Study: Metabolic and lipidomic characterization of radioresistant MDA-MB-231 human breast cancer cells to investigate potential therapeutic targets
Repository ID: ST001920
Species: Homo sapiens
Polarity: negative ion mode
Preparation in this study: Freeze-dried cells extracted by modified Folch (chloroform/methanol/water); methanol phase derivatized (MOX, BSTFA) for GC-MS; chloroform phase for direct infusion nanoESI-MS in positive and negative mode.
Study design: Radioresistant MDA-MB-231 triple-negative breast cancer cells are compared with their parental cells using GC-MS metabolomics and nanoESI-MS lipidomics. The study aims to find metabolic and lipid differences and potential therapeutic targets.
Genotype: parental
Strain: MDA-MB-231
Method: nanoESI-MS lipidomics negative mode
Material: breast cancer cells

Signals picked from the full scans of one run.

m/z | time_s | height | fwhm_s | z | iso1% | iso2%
835.6 | 27 | 5.9e3 | 3 | - | - | -
747.5 | 27 | 5.7e3 | 5 | - | - | -
595.4 | 27 | 5.4e3 | 1 | - | - | -
562.7 | 28 | 1.5e4 | 1 | - | - | -
568.2 | 28 | 6.2e3 | 5 | 1 | 51 | -
550.1 | 28 | 5.1e3 | 4 | - | - | -
718.6 | 28 | 5.0e3 | 3 | 1 | 67 | -
758.4 | 28 | 4.7e3 | 7 | - | - | -
885.6 | 28 | 1.0e4 | 3 | 1 | 51 | -
559.2 | 28 | 6.8e3 | 4 | - | - | -
588.0 | 28 | 5.8e3 | 12 | - | - | -
790.4 | 28 | 5.2e3 | 7 | - | - | -
582.4 | 28 | 5.0e3 | 4 | - | - | -
610.5 | 28 | 7.4e3 | 22 | - | - | -
616.1 | 28 | 5.9e3 | 3 | - | - | -
592.2 | 28 | 4.6e3 | 7 | - | - | -
587.1 | 28 | 8.2e3 | 5 | - | - | -
509.1 | 28 | 6.2e3 | 7 | - | - | -
511.1 | 28 | 5.3e3 | 5 | - | - | -
596.5 | 29 | 5.9e3 | 1 | - | - | -
539.2 | 29 | 6.2e3 | 12 | - | - | -
538.1 | 29 | 6.0e3 | 14 | - | - | -
788.5 | 29 | 1.2e4 | 4 | - | - | -
885.6 | 29 | 9.7e3 | 3 | 1 | 50 | -
577.8 | 29 | 4.6e3 | 3 | - | - | -
610.0 | 29 | 6.5e3 | 4 | - | - | -
595.3 | 29 | 5.5e3 | 3 | - | - | -
590.2 | 29 | 4.5e3 | 8 | - | - | -
757.9 | 29 | 4.4e3 | 4 | - | - | -
558.9 | 29 | 6.5e3 | 5 | - | - | -
565.0 | 29 | 1.2e4 | 6 | - | - | -
616.0 | 29 | 6.4e3 | 3 | 1 | 54 | -
761.0 | 29 | 5.7e3 | 6 | - | - | -
563.3 | 30 | 1.6e4 | 3 | - | - | -
563.1 | 30 | 2.2e4 | 16 | 1 | 58 | -
536.6 | 30 | 7.6e3 | 1 | - | - | -
586.3 | 30 | 6.8e3 | 2 | - | - | -
808.0 | 30 | 5.8e3 | 9 | - | - | -
568.2 | 30 | 6.3e3 | 3 | - | - | -
580.2 | 30 | 4.6e3 | 10 | - | - | -
818.4 | 30 | 5.6e3 | 6 | - | - | -
789.1 | 30 | 5.4e3 | 3 | - | - | -
584.5 | 30 | 1.3e4 | 12 | - | - | -
535.8 | 30 | 7.1e3 | 6 | - | - | -
785.3 | 30 | 6.7e3 | 3 | - | - | -
718.6 | 30 | 4.8e3 | 5 | 1 | 59 | 26
537.0 | 30 | 1.3e4 | 8 | - | - | -
578.4 | 30 | 4.4e3 | 1 | - | - | -
535.3 | 30 | 9.6e3 | 2 | - | - | -
787.9 | 30 | 8.9e3 | 13 | - | - | -
809.5 | 30 | 4.4e3 | 9 | - | - | -
562.3 | 31 | 8.8e3 | 4 | - | - | -
610.1 | 31 | 6.0e3 | 6 | - | - | -
747.6 | 31 | 5.8e3 | 6 | - | - | -
786.7 | 31 | 9.0e3 | 3 | - | - | -
608.1 | 31 | 6.1e3 | 7 | - | - | -
835.5 | 31 | 5.9e3 | 2 | - | - | -
861.5 | 31 | 4.9e3 | 3 | - | - | -
784.9 | 31 | 5.1e3 | 5 | - | - | -
585.8 | 31 | 6.9e3 | 3 | - | - | -
609.0 | 31 | 6.9e3 | 4 | - | - | -
568.2 | 31 | 6.4e3 | 2 | - | - | -
863.6 | 31 | 5.9e3 | 4 | - | - | -
585.3 | 31 | 1.1e4 | 1 | - | - | -
760.3 | 31 | 9.1e3 | 1 | - | - | -
818.5 | 31 | 5.7e3 | 5 | - | - | -
612.0 | 31 | 5.1e3 | 3 | - | - | -
558.5 | 31 | 5.0e3 | 6 | - | - | -
595.4 | 31 | 4.9e3 | 3 | - | - | -
784.3 | 31 | 5.1e3 | 9 | - | - | -
789.6 | 31 | 4.7e3 | 2 | - | - | -
606.7 | 31 | 4.6e3 | 8 | - | - | -
584.2 | 31 | 9.7e3 | 7 | - | - | -
785.3 | 31 | 6.9e3 | 5 | - | - | -
786.8 | 32 | 1.2e4 | 11 | 1 | 61 | -
560.9 | 32 | 8.4e3 | 5 | - | - | -
557.0 | 32 | 6.0e3 | 12 | - | - | -
567.2 | 32 | 4.5e3 | 8 | - | - | -
566.5 | 32 | 6.0e3 | 1 | - | - | -
863.6 | 32 | 6.0e3 | 5 | - | - | -
584.0 | 32 | 5.7e3 | 1 | - | - | -
558.9 | 32 | 7.3e3 | 8 | - | - | -
596.2 | 32 | 6.2e3 | 8 | 1 | 48 | -
887.7 | 32 | 5.6e3 | 1 | - | - | -
537.3 | 32 | 1.3e4 | 2 | - | - | -
536.2 | 32 | 8.4e3 | 10 | - | - | -
609.1 | 32 | 7.0e3 | 8 | - | - | -
564.1 | 32 | 1.2e4 | 18 | - | - | -
592.1 | 32 | 4.9e3 | 6 | - | - | -
612.6 | 32 | 4.4e3 | 6 | - | - | -
596.3 | 32 | 6.7e3 | 6 | 1 | 55 | -
790.4 | 32 | 5.4e3 | 9 | - | - | -
885.6 | 33 | 1.0e4 | 6 | 1 | 65 | -
588.3 | 33 | 5.1e3 | 8 | - | - | -
789.3 | 33 | 5.7e3 | 15 | - | - | -
607.1 | 33 | 5.2e3 | 9 | - | - | -
807.9 | 33 | 7.0e3 | 17 | - | - | -
511.1 | 33 | 6.1e3 | 7 | 1 | 38 | -
786.1 | 33 | 1.2e4 | 2 | - | - | -
578.1 | 33 | 5.8e3 | 16 | - | - | -
